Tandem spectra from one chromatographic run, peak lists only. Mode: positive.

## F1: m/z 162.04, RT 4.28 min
55.935 8
57.032 4
57.934 6
72.936 5
73.028 100
98.961 5
116.050 12
116.073 29

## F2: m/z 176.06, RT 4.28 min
70.066 100

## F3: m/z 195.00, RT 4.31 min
93.064 6
94.070 6
121.080 24
149.075 100
163.074 2
167.085 2
177.069 9

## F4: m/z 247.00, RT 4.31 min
170.963 95
188.068 100

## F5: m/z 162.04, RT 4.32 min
57.934 10
70.064 12
73.029 100
98.966 12
116.068 54
144.060 26

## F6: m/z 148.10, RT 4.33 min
51.024 42
130.024 100
132.081 50
133.061 67

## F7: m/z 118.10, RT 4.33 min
55.053 9
55.934 9
58.064 100
59.073 20
59.928 4
71.929 13
72.081 10
72.936 43
89.939 18

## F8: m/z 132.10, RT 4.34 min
55.932 13
62.928 8
71.930 6
72.937 26
73.943 13
86.096 9
89.940 8
90.902 100
90.940 8
113.959 25

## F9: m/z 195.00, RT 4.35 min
93.063 3
94.068 7
121.080 22
149.076 100
167.085 4
177.070 8

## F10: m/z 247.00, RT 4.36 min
175.086 29
229.067 100

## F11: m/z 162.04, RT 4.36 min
70.064 8
73.028 100
79.053 5
82.015 7
85.031 5
103.039 6
116.045 15
116.068 18
144.042 11
144.064 9

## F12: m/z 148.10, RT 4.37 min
55.933 16
61.926 17
66.044 18
102.028 66
102.038 66
120.051 36
120.078 72
130.030 100

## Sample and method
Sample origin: Mus musculus
Mass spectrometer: ABI Sciex 5600 TripleTOF
Run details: treatment: none (chow diet); material: serum; genotype: Ahr heterozygous (Ahr+/-); chromatography: Reversed phase; ACQUITY UPLC BEH C18 (100 x 2.1mm,1.7um)
Data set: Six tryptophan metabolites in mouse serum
